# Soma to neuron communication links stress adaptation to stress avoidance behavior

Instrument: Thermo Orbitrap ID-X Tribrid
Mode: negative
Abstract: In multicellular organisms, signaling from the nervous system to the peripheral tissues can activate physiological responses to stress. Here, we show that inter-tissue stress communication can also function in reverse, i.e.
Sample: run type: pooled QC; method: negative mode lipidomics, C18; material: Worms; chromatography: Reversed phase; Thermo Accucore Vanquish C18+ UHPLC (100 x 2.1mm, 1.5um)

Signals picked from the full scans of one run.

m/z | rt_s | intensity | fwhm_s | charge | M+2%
471.2960 | 679 | 4.9e4 | 75 | - | -
325.3111 | 679 | 4.6e4 | 29 | - | -
563.4678 | 680 | 1.8e5 | 14 | 1 | -
427.2698 | 680 | 6.7e4 | 486 | - | -
796.5485 | 680 | 5.3e4 | 11 | - | -
389.2540 | 680 | 4.6e4 | 27 | - | -
1472.0696 | 682 | 9.3e4 | 20 | 1 | -
471.3324 | 682 | 5.3e4 | 23 | - | -
577.3230 | 682 | 4.7e4 | 27 | - | -
497.3845 | 682 | 4.3e4 | 46 | - | -
757.5017 | 683 | 9.7e4 | 12 | 1 | -
339.1809 | 683 | 6.7e4 | 181 | - | -
842.6438 | 683 | 6.3e4 | 8 | - | -
557.3329 | 683 | 4.8e4 | 46 | - | -
439.3791 | 683 | 4.5e4 | 14 | - | -
497.3482 | 683 | 4.3e4 | 12 | - | -
651.2514 | 685 | 5.4e4 | 8 | - | -
792.5540 | 686 | 2.5e5 | 11 | 1 | -
924.5934 | 686 | 2.4e5 | 14 | 1 | 17
770.5336 | 686 | 1.3e5 | 11 | - | -
587.4893 | 686 | 1.1e5 | 8 | - | -
886.5781 | 686 | 9.4e4 | 12 | - | -
845.5651 | 686 | 7.1e4 | 12 | - | -
892.6058 | 688 | 1.5e5 | 11 | - | -
353.3422 | 689 | 2.5e5 | 9 | 1 | -
513.2701 | 689 | 5.0e4 | 90 | - | -
758.5331 | 691 | 1.4e5 | 11 | 1 | -
808.5488 | 691 | 1.3e5 | 9 | 1 | -
796.5104 | 691 | 6.9e4 | 9 | - | -
824.5435 | 692 | 8.7e4 | 9 | - | -
898.5778 | 694 | 3.0e5 | 12 | 1 | 15
790.5384 | 694 | 1.1e5 | 8 | 1 | -
761.5328 | 694 | 1.0e5 | 9 | 1 | -
802.5596 | 694 | 9.2e4 | 9 | 1 | -
270.2154 | 694 | 4.9e4 | 96 | - | -
270.2518 | 694 | 4.7e4 | 56 | - | -
880.6059 | 696 | 2.3e5 | 24 | 1 | -
819.5503 | 696 | 7.4e4 | 12 | - | -
816.6255 | 696 | 5.7e4 | 6 | - | -
655.5514 | 697 | 3.3e5 | 9 | 1 | -
774.5286 | 699 | 1.1e5 | 11 | 1 | -
555.3838 | 700 | 3.4e5 | 8 | 1 | -
748.5280 | 700 | 7.9e4 | 6 | 1 | -
781.5575 | 700 | 6.2e4 | 6 | - | -
882.6127 | 700 | 4.7e4 | 20 | - | -
742.5380 | 702 | 1.1e5 | 17 | 1 | -
773.5327 | 702 | 1.1e5 | 8 | - | -
788.5888 | 702 | 8.5e4 | 8 | - | -
404.2004 | 702 | 4.6e4 | 100 | - | -
349.1864 | 702 | 4.4e4 | 32 | - | -
509.2599 | 702 | 4.3e4 | 12 | - | -
688.4912 | 703 | 3.4e5 | 11 | 1 | -
660.5415 | 703 | 3.1e5 | 8 | 1 | -
645.4731 | 703 | 1.3e5 | 9 | 1 | -
936.5934 | 703 | 1.2e5 | 8 | - | -
669.5305 | 703 | 1.2e5 | 6 | - | -
633.5227 | 703 | 9.0e4 | 6 | - | -
782.5333 | 703 | 6.6e4 | 6 | - | -
365.2672 | 703 | 6.0e4 | 55 | - | -
465.2337 | 703 | 4.5e4 | 37 | - | -
719.5824 | 705 | 1.3e5 | 6 | - | -
687.4961 | 705 | 7.5e4 | 9 | - | -
301.0928 | 705 | 5.6e4 | 274 | - | -
477.3066 | 705 | 4.4e4 | 46 | - | -
469.3167 | 705 | 4.3e4 | 43 | - | -
643.5516 | 706 | 2.8e5 | 9 | 1 | -
674.5204 | 706 | 1.1e5 | 8 | - | -
614.5362 | 706 | 9.1e4 | 6 | - | -
640.5517 | 706 | 6.5e4 | 8 | - | -
367.1758 | 706 | 5.8e4 | 58 | - | -
348.1742 | 706 | 4.5e4 | 11 | - | -
469.2440 | 706 | 4.4e4 | 26 | - | -
657.5308 | 708 | 3.0e5 | 11 | 1 | -
713.5119 | 708 | 2.8e5 | 9 | - | -
733.5623 | 708 | 7.8e4 | 8 | - | -
875.5643 | 708 | 6.8e4 | 12 | - | -
654.5310 | 708 | 6.4e4 | 6 | - | -
730.5383 | 709 | 1.1e5 | 9 | 1 | -
1424.1509 | 709 | 5.4e4 | 6 | 1 | -
346.1585 | 709 | 4.6e4 | 12 | - | -
797.6034 | 711 | 1.4e5 | 11 | 1 | -
948.5934 | 711 | 6.1e4 | 9 | - | -
416.2004 | 711 | 4.8e4 | 43 | - | -
529.4471 | 712 | 2.5e5 | 9 | 1 | -
811.5688 | 712 | 7.6e4 | 9 | - | -
430.2161 | 712 | 5.2e4 | 27 | - | -
261.1705 | 712 | 4.8e4 | 107 | - | -
289.9980 | 712 | 4.4e4 | 9 | - | -
800.5438 | 714 | 3.2e5 | 11 | 1 | -
453.3945 | 714 | 4.7e4 | 30 | - | -
758.5332 | 715 | 7.8e4 | 11 | - | -
253.1808 | 715 | 4.7e4 | 17 | - | -
709.5046 | 717 | 6.4e4 | 12 | - | -
435.3452 | 717 | 6.3e4 | 6 | - | -
671.4890 | 718 | 3.1e5 | 11 | 1 | 12
761.5331 | 718 | 1.2e5 | 9 | 1 | -
417.2490 | 718 | 1.1e5 | 233 | - | -
796.5102 | 718 | 9.2e4 | 8 | - | -
281.1030 | 718 | 4.8e4 | 33 | - | -
497.3843 | 718 | 4.4e4 | 23 | - | -
950.6089 | 720 | 1.5e5 | 15 | 1 | -
345.1188 | 720 | 4.6e4 | 78 | - | -
402.2211 | 720 | 4.5e4 | 18 | - | -
808.5489 | 721 | 1.9e5 | 9 | 1 | -
424.3793 | 721 | 7.4e4 | 6 | - | -
483.3687 | 721 | 5.0e4 | 142 | - | -
1486.0858 | 721 | 5.0e4 | 6 | - | -
373.2592 | 721 | 5.0e4 | 40 | - | -
409.3320 | 721 | 4.6e4 | 175 | - | -
577.3230 | 721 | 4.5e4 | 47 | - | -
543.3174 | 721 | 4.3e4 | 12 | - | -
962.6089 | 723 | 7.5e4 | 15 | - | -
595.4578 | 723 | 5.2e4 | 6 | - | -
476.2579 | 724 | 4.9e4 | 81 | - | -
362.1899 | 724 | 4.3e4 | 12 | - | -
822.5262 | 726 | 1.8e5 | 14 | 1 | -
603.4483 | 726 | 7.1e4 | 8 | - | -
411.2749 | 726 | 4.8e4 | 43 | - | -
485.3480 | 726 | 4.7e4 | 44 | - | -
270.2155 | 726 | 4.4e4 | 26 | - | -
257.2396 | 727 | 5.3e4 | 97 | - | -
459.1869 | 727 | 4.8e4 | 50 | - | -
429.3219 | 727 | 4.6e4 | 18 | - | -
585.4849 | 729 | 7.1e4 | 8 | - | -
573.2914 | 729 | 5.6e4 | 90 | - | -
478.2374 | 729 | 4.7e4 | 87 | - | -
764.5227 | 730 | 2.5e5 | 9 | 1 | -
784.5107 | 730 | 5.9e4 | 12 | 1 | -
507.2444 | 730 | 5.6e4 | 40 | - | -
491.2132 | 730 | 4.4e4 | 14 | - | -
854.5905 | 732 | 2.6e5 | 9 | 1 | -
780.5542 | 732 | 8.2e4 | 9 | - | -
563.2708 | 732 | 4.8e4 | 20 | - | -
614.5363 | 734 | 5.9e4 | 6 | - | -
772.5491 | 734 | 5.1e4 | 21 | - | -
349.1865 | 734 | 4.3e4 | 27 | - | -
700.3729 | 735 | 1.0e5 | 9 | - | -
281.1757 | 735 | 4.9e4 | 40 | - | -
796.5106 | 737 | 1.0e5 | 9 | - | -
792.5540 | 737 | 7.6e4 | 9 | - | -
388.2054 | 737 | 5.1e4 | 266 | - | -
427.3425 | 737 | 4.4e4 | 30 | - | -
892.6062 | 738 | 1.6e5 | 9 | 1 | -
754.5291 | 738 | 9.7e4 | 8 | - | -
778.5386 | 738 | 8.4e4 | 11 | 1 | -
748.5276 | 738 | 7.6e4 | 9 | - | -
833.5659 | 738 | 7.3e4 | 17 | - | -
705.3165 | 738 | 7.2e4 | 6 | - | -
612.5207 | 738 | 5.8e4 | 6 | - | -
446.2474 | 738 | 4.6e4 | 37 | - | -
1486.0856 | 740 | 1.4e5 | 9 | 1 | 59
784.5490 | 741 | 3.5e5 | 9 | 1 | -
830.5392 | 741 | 1.0e5 | 11 | 1 | -
439.3790 | 741 | 4.4e4 | 15 | - | -
728.5231 | 743 | 3.9e5 | 9 | 1 | -
788.5442 | 743 | 2.0e5 | 12 | 1 | -
816.5753 | 743 | 1.8e5 | 14 | 1 | -
758.5334 | 743 | 1.6e5 | 11 | 1 | -
469.3532 | 743 | 5.3e4 | 244 | - | -
453.3582 | 743 | 4.7e4 | 33 | - | -
388.1691 | 743 | 4.6e4 | 11 | - | -
258.1427 | 743 | 4.5e4 | 23 | - | -
912.5935 | 744 | 3.1e5 | 17 | 1 | -
657.5307 | 744 | 8.1e4 | 8 | - | -
814.5594 | 744 | 4.6e4 | 11 | - | -
787.5485 | 746 | 2.1e5 | 9 | - | -
815.6200 | 746 | 5.2e4 | 6 | - | -
443.4102 | 747 | 1.2e5 | 8 | - | -
761.5326 | 747 | 1.1e5 | 14 | - | -
376.1691 | 747 | 6.5e4 | 202 | - | -
471.2960 | 747 | 5.7e4 | 88 | - | -
794.5692 | 749 | 2.3e5 | 9 | 1 | -
894.6219 | 749 | 2.3e5 | 9 | 1 | -
767.6034 | 749 | 1.9e5 | 9 | 1 | -
760.5276 | 749 | 1.3e5 | 8 | - | -
676.4915 | 749 | 9.5e4 | 8 | - | -
261.1706 | 749 | 4.8e4 | 126 | - | -
313.0784 | 750 | 2.8e5 | 9 | - | -
806.5696 | 750 | 1.2e5 | 9 | 1 | -
297.0470 | 750 | 9.0e4 | 9 | - | -
810.5635 | 750 | 5.6e4 | 9 | - | -
416.2368 | 750 | 5.5e4 | 102 | - | -
253.1808 | 750 | 4.3e4 | 35 | - | -
723.5203 | 752 | 2.6e5 | 9 | 1 | -
826.5592 | 752 | 1.2e5 | 6 | - | -
311.1500 | 752 | 9.4e4 | 445 | - | -
360.1742 | 752 | 6.1e4 | 431 | - | -
257.2121 | 752 | 6.0e4 | 434 | - | -
644.5465 | 752 | 5.7e4 | 6 | - | -
573.3279 | 752 | 4.9e4 | 96 | - | -
589.2864 | 752 | 4.6e4 | 132 | - | -
455.3738 | 752 | 4.4e4 | 61 | - | -
843.5936 | 753 | 1.5e5 | 11 | - | -
519.2809 | 753 | 1.4e5 | 408 | - | -
701.5122 | 753 | 8.9e4 | 8 | - | -
474.2423 | 753 | 5.1e4 | 59 | - | -
461.3117 | 753 | 4.8e4 | 35 | - | -
381.1915 | 753 | 4.8e4 | 27 | - | -
427.3424 | 753 | 4.7e4 | 27 | - | -
448.2266 | 753 | 4.7e4 | 90 | - | -
